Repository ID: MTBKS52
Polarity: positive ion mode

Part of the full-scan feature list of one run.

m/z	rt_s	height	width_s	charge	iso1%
154.988	375	1.5e1	5	-	-
145.932	376	2.1e1	7	-	-
100.506	376	1.5e1	12	-	-
130.008	376	9.1e0	6	-	-
112.955	379	1.6e1	8	-	-
481.307	381	2.5e1	3	-	-
115.962	381	1.8e1	7	-	-
1048.520	381	9.1e0	4	-	-
457.099	382	2.0e1	4	-	-
670.178	382	1.8e1	3	-	-
169.977	383	1.5e1	10	-	-
111.981	384	2.1e1	6	-	-
547.283	385	5.1e1	4	-	-
778.220	385	4.9e1	4	-	-
141.957	385	4.0e1	32	-	-
743.202	385	1.7e1	3	-	-
156.967	385	1.1e1	8	-	-
824.285	385	5.6e1	4	-	-
255.205	385	4.1e1	3	-	-
177.053	386	3.5e1	4	-	-
195.133	387	1.0e1	3	-	-
420.091	389	1.1e1	3	-	-
113.962	390	6.2e1	23	-	-
130.003	390	8.6e0	7	-	-
171.987	391	1.2e1	4	-	-
112.014	392	3.0e1	24	-	-
110.014	392	1.7e1	4	-	-
156.967	392	1.4e1	4	-	-
114.972	392	1.3e1	4	-	-
115.964	394	2.1e1	15	-	-
130.965	395	6.9e1	144	-	-
111.516	395	1.3e1	2	-	-
100.509	396	1.3e1	6	-	-
117.959	396	1.1e1	3	-	-
169.978	397	1.9e1	8	-	-
111.983	398	2.6e1	8	-	-
549.296	398	2.4e1	4	-	-
764.385	398	1.2e1	4	-	-
112.954	400	1.7e1	5	-	-
258.880	401	1.2e1	4	-	-
171.989	401	1.5e1	10	-	-
117.935	401	1.5e1	3	-	-
110.014	403	1.9e1	7	-	-
111.519	404	9.1e0	5	-	-
186.955	404	4.8e1	6	-	-
145.929	405	1.7e1	3	-	-
557.167	405	2.0e1	4	-	-
182.961	407	1.2e1	5	-	-
114.073	408	9.9e0	4	-	-
139.986	409	1.5e1	3	-	-
154.985	410	1.5e1	6	-	-
115.962	410	1.6e1	8	-	-
182.984	410	1.4e1	4	-	-
115.966	411	1.8e1	17	-	-
100.506	411	1.8e1	22	-	-
241.878	411	1.3e1	4	-	-
111.983	411	2.7e1	9	-	-
110.017	412	2.2e1	9	-	-
156.962	413	1.3e1	5	-	-
143.959	413	1.2e1	8	-	-
112.014	414	2.9e1	7	-	-
114.968	414	1.8e1	5	-	-
145.929	414	1.4e1	4	-	-
126.972	414	9.1e0	3	-	-
111.515	414	9.1e0	14	-	-
599.168	415	1.2e1	4	-	-
139.983	417	1.4e1	6	-	-
186.956	418	5.3e1	11	-	-
100.505	418	1.7e1	9	-	-
271.059	419	2.0e1	3	-	-
110.015	420	2.1e1	10	-	-
143.959	420	1.3e1	11	-	-
130.007	421	1.3e1	3	-	-
599.291	421	6.3e1	3	-	-
114.968	421	1.5e1	5	-	-
111.516	421	1.1e1	8	-	-
349.208	421	9.1e0	4	-	-
141.959	422	4.7e1	18	-	-
113.963	423	6.8e1	160	-	-
112.954	424	1.3e1	3	-	-
714.062	425	4.2e1	2	-	-
330.070	425	2.9e1	4	-	-
169.976	425	1.6e1	16	-	-
112.963	427	1.2e1	4	-	-
549.126	428	2.1e1	2	-	-
130.011	428	1.0e1	5	-	-
267.064	430	3.3e1	4	-	-
163.034	430	1.5e1	3	-	-
294.216	431	6.7e1	4	-	-
679.432	431	5.2e1	3	-	-
149.132	431	4.6e1	4	-	-
257.189	431	2.9e1	3	-	-
715.371	431	2.3e1	3	-	-
177.128	431	1.5e1	5	-	-
360.273	431	4.2e1	4	-	-
111.982	433	2.6e1	5	-	-
171.989	433	1.7e1	6	-	-
497.144	434	3.3e1	4	-	-
315.228	434	1.6e1	4	-	-
675.228	434	1.5e1	4	-	-
186.954	435	4.8e1	10	-	-
143.957	435	1.2e1	4	-	-
331.083	436	1.9e1	3	-	-
319.975	436	1.8e1	4	-	-
149.953	437	9.1e0	9	-	-
111.984	437	3.5e1	6	-	-
157.997	438	1.6e1	4	-	-
139.992	438	1.3e1	5	-	-
111.516	438	1.2e1	5	-	-
115.965	439	2.7e1	9	-	-
100.510	439	1.8e1	8	-	-
154.990	441	1.1e1	3	-	-
143.065	441	1.0e1	4	-	-
141.957	442	4.5e1	5	-	-
186.955	442	4.8e1	8	-	-
158.000	442	1.8e1	9	-	-
171.988	443	1.4e1	3	-	-
226.179	443	1.2e1	4	-	-
110.017	444	2.1e1	17	-	-
114.970	444	1.4e1	3	-	-
126.960	445	9.1e0	5	-	-
145.933	446	1.7e1	4	-	-
157.086	446	1.1e1	5	-	-
432.106	446	1.1e1	3	-	-
169.981	449	1.9e1	4	-	-
241.885	449	1.9e1	11	-	-
258.878	449	1.3e1	4	-	-
111.981	451	2.3e1	11	-	-
100.506	451	2.1e1	22	-	-
112.957	451	1.5e1	4	-	-
128.950	452	6.4e1	32	-	-
238.062	452	2.5e1	3	-	-
165.128	452	5.3e1	4	-	-
323.081	452	5.2e1	4	-	-
147.116	453	5.0e1	3	-	-
111.516	453	8.7e0	14	-	-
186.954	453	4.4e1	15	-	-
110.018	453	2.0e1	10	-	-
100.509	453	1.6e1	10	-	-
142.964	454	1.1e1	4	-	-
112.957	455	1.6e1	3	-	-
149.132	456	5.7e1	5	-	-
387.167	456	6.7e1	3	-	-
159.114	456	4.1e1	4	-	-
133.097	456	2.2e1	3	-	-
167.144	456	1.4e1	8	-	-
362.287	457	5.1e1	4	-	-
213.149	457	4.5e1	3	-	-
177.125	457	4.3e1	3	-	-
308.093	457	1.7e1	4	-	-
159.961	457	1.5e1	19	-	-
117.957	457	9.1e0	8	-	-
717.392	457	5.9e1	3	-	-
481.311	458	2.0e1	5	-	-
612.294	458	1.6e1	2	-	-
158.001	458	1.4e1	7	-	-
130.966	458	6.6e1	9	-	-
110.014	458	1.8e1	4	-	-
147.117	458	1.3e1	3	-	-
111.516	459	8.7e0	14	-	-
111.982	460	2.1e1	11	-	-
169.974	462	9.1e0	3	-	-
139.023	462	9.1e0	3	-	-
452.212	462	3.0e1	4	-	-
753.302	462	1.0e1	4	1	70
137.131	463	4.9e1	3	-	-
119.085	463	4.9e1	5	-	-
484.226	463	4.4e1	4	-	-
273.075	463	4.1e1	4	-	-
135.116	463	3.5e1	4	-	-
133.098	463	3.2e1	4	-	-
105.068	463	2.9e1	3	-	-
121.097	463	2.1e1	5	-	-
117.943	465	8.7e0	4	-	-
184.984	465	1.3e1	3	-	-
130.005	465	9.1e0	3	-	-
154.993	466	1.7e1	7	-	-
114.969	467	1.1e1	6	-	-
158.001	468	1.3e1	3	-	-
184.969	468	8.1e0	4	-	-
186.954	468	6.1e1	3	-	-
111.980	469	2.3e1	5	-	-
171.991	469	1.8e1	9	-	-
159.961	470	1.7e1	4	-	-
112.954	470	1.1e1	6	-	-
126.963	470	9.1e0	6	-	-
115.963	470	1.8e1	16	-	-
141.957	471	3.8e1	7	-	-
100.507	471	2.1e1	10	-	-
110.017	472	2.6e1	14	-	-
156.960	472	1.2e1	9	-	-
145.929	473	1.6e1	5	-	-
111.981	474	2.5e1	7	-	-
258.881	474	1.2e1	4	-	-
157.998	475	1.4e1	9	-	-
169.978	475	1.7e1	4	-	-
257.224	476	5.9e1	5	-	-
602.346	476	5.0e1	2	-	-
682.265	476	2.4e1	4	-	-
115.966	477	2.0e1	8	-	-
684.256	477	1.8e1	5	-	-
112.958	477	1.7e1	4	-	-
506.274	477	1.4e1	2	-	-
531.281	478	6.8e1	5	1	30
283.240	478	4.3e1	5	-	-
154.990	478	2.6e1	4	-	-
139.981	478	1.5e1	6	-	-
568.324	479	5.9e1	4	1	33
637.224	479	2.0e1	3	-	-
159.957	479	1.5e1	5	-	-
156.964	479	1.1e1	6	-	-
303.885	482	1.2e1	4	-	-
241.880	483	1.8e1	9	-	-
154.984	483	1.5e1	5	-	-
159.961	484	2.0e1	4	-	-
112.014	484	4.4e1	41	-	-
169.975	484	2.2e1	3	-	-
143.952	484	9.8e0	3	-	-
141.957	486	4.9e1	10	-	-
110.015	486	2.6e1	20	-	-
186.954	487	5.3e1	5	-	-
114.968	487	1.6e1	3	-	-
112.516	487	9.1e0	4	-	-
117.934	489	9.2e0	4	-	-
149.024	490	1.4e1	3	-	-
102.025	490	1.2e1	3	-	-
154.982	490	1.1e1	3	-	-
111.980	490	2.7e1	18	-	-
139.985	490	1.6e1	6	-	-
157.998	491	1.4e1	3	-	-
171.993	492	1.0e1	7	-	-
186.958	492	5.2e1	6	-	-
182.969	494	1.3e1	5	-	-
147.964	494	9.1e0	9	-	-
159.963	495	1.8e1	3	-	-
171.986	495	1.3e1	7	-	-
112.517	495	9.1e0	7	-	-
115.964	495	2.5e1	6	-	-
154.986	496	2.4e1	4	-	-
111.518	496	1.8e1	20	-	-
130.001	496	9.7e0	5	-	-
258.886	496	9.1e0	6	-	-
157.082	497	1.3e1	3	-	-
169.977	497	2.1e1	5	-	-
112.956	499	1.8e1	9	-	-
303.872	499	1.2e1	3	-	-
130.965	499	6.4e1	39	-	-
186.953	499	5.2e1	7	-	-
159.966	500	1.8e1	9	-	-
143.962	501	1.5e1	7	-	-
139.984	501	2.3e1	4	-	-
157.075	501	1.0e1	7	-	-
113.013	501	9.1e0	10	-	-
111.983	502	2.5e1	7	-	-
111.979	504	2.0e1	4	-	-
145.928	504	1.4e1	4	-	-
158.151	504	9.1e0	4	-	-
112.515	504	9.0e0	5	-	-
171.989	505	1.3e1	5	-	-
159.961	507	1.4e1	2	-	-
102.016	508	1.0e1	2	-	-
114.971	508	1.3e1	13	-	-
154.985	508	1.3e1	5	-	-
130.005	508	1.1e1	6	-	-
142.970	508	8.1e0	5	-	-
128.950	509	6.0e1	40	-	-
169.979	510	1.7e1	8	-	-
154.959	510	9.1e0	6	-	-
143.958	511	2.0e1	5	-	-
141.962	512	4.9e1	8	-	-
145.930	512	1.4e1	5	-	-
154.995	513	1.2e1	6	-	-
114.969	514	1.5e1	4	-	-
130.009	515	8.1e0	8	-	-
159.958	515	1.4e1	4	-	-
141.958	516	4.6e1	9	-	-
112.512	517	1.1e1	5	-	-
117.939	517	1.0e1	5	-	-
115.962	518	2.0e1	16	-	-
154.983	519	1.7e1	6	-	-
140.995	519	1.2e1	10	-	-
101.068	519	9.1e0	6	-	-
143.955	521	2.0e1	10	-	-
265.100	521	2.3e1	6	-	-
241.879	521	1.9e1	5	-	-
171.995	522	1.3e1	6	-	-
130.965	524	5.9e1	32	-	-
141.954	525	4.8e1	5	-	-
126.959	525	1.0e1	4	-	-
110.017	526	3.1e1	18	-	-
169.975	526	1.5e1	5	-	-
186.955	527	5.6e1	25	-	-
100.507	527	2.3e1	24	-	-
111.981	528	2.4e1	15	-	-
171.989	528	1.2e1	12	-	-
115.965	529	1.7e1	9	-	-
112.953	529	2.0e1	2	-	-
139.985	530	2.0e1	4	-	-
186.952	531	5.1e1	4	-	-
241.876	531	2.3e1	6	-	-
112.958	532	1.8e1	8	-	-
112.516	532	1.2e1	4	-	-
114.969	532	1.0e1	4	-	-
157.077	533	1.3e1	5	-	-
101.068	533	1.0e1	7	-	-
303.881	533	9.1e0	6	-	-
141.957	533	4.8e1	5	-	-
275.197	534	2.4e1	6	-	-
130.966	534	5.4e1	6	-	-
157.999	535	1.3e1	4	-	-
110.014	536	2.3e1	6	-	-
187.957	537	1.0e1	5	-	-
184.980	537	1.4e1	5	-	-
156.969	538	1.6e1	5	-	-
158.003	538	1.4e1	4	-	-
110.017	540	2.9e1	12	-	-
111.516	540	1.9e1	7	-	-
241.879	541	1.7e1	9	-	-
145.928	542	1.6e1	13	-	-
141.958	543	4.9e1	5	-	-
156.964	543	1.4e1	8	-	-
186.951	544	5.0e1	5	-	-
130.009	544	8.1e0	6	-	-
169.976	544	2.1e1	11	-	-
111.520	544	1.4e1	4	-	-
100.011	544	8.1e0	6	-	-
172.975	544	8.1e0	4	-	-
159.960	546	1.5e1	7	-	-
114.968	546	1.4e1	3	-	-
467.215	547	2.5e1	5	-	-
145.952	547	1.8e1	5	-	-
474.240	547	1.4e1	4	-	-
790.368	547	3.9e1	4	-	-
111.514	547	1.6e1	8	-	-
121.062	548	6.8e1	6	-	-
486.092	548	4.6e1	2	-	-
791.382	548	2.3e1	4	-	-
366.033	548	2.3e1	3	-	-
267.118	549	6.1e1	5	-	-
389.184	549	4.9e1	6	-	-
369.164	549	3.4e1	6	-	-
147.065	549	1.5e1	5	-	-
425.126	549	3.1e1	4	-	-
487.097	549	3.1e1	5	-	-
128.952	550	4.9e1	5	-	-
119.047	550	1.4e1	8	-	-
110.017	551	2.4e1	5	-	-
112.514	551	1.1e1	14	-	-
113.013	552	1.2e1	4	-	-
140.995	552	1.1e1	3	-	-
186.953	553	5.2e1	7	-	-
141.958	553	4.4e1	13	-	-
157.996	553	1.5e1	4	-	-
139.987	553	3.0e1	19	-	-
184.983	553	1.4e1	5	-	-
156.966	554	1.1e1	7	-	-
157.085	554	1.0e1	12	-	-
199.984	555	8.7e0	5	-	-
128.949	555	6.0e1	27	-	-
114.972	555	1.6e1	6	-	-
100.006	555	9.4e0	3	-	-
114.968	556	1.2e1	8	-	-
113.011	556	1.0e1	6	-	-
112.957	557	1.7e1	5	-	-
111.516	557	1.6e1	14	-	-
258.882	557	1.3e1	5	-	-
130.965	558	6.3e1	49	-	-
154.978	559	1.5e1	4	-	-
115.961	559	2.0e1	10	-	-
159.963	559	1.3e1	6	-	-
140.989	559	8.8e0	4	-	-
145.958	560	1.0e1	4	-	-
130.002	561	9.1e0	4	-	-
113.963	561	6.5e1	58	-	-
186.956	561	5.6e1	20	-	-
100.504	563	1.9e1	4	-	-
184.981	564	1.4e1	7	-	-
141.956	565	4.6e1	13	-	-
158.003	565	1.5e1	4	-	-
112.014	566	5.8e1	67	-	-
171.987	566	1.3e1	8	-	-
145.931	567	1.9e1	6	-	-
260.882	567	9.1e0	7	-	-
100.010	567	9.1e0	6	-	-
143.070	567	9.0e0	4	-	-
112.958	568	1.9e1	5	-	-
154.984	572	1.5e1	3	-	-
141.961	572	4.4e1	7	-	-
111.982	572	2.5e1	9	-	-
157.079	572	1.6e1	8	-	-
143.959	573	2.4e1	5	-	-
141.955	575	4.7e1	5	1	16
153.977	575	8.3e0	4	-	-
139.985	576	2.5e1	6	-	-
112.957	577	1.6e1	5	-	-
186.953	578	4.9e1	4	-	-
130.004	578	1.2e1	2	-	-
145.955	579	1.4e1	4	-	-
141.952	580	4.0e1	4	-	-
111.519	580	1.8e1	8	-	-
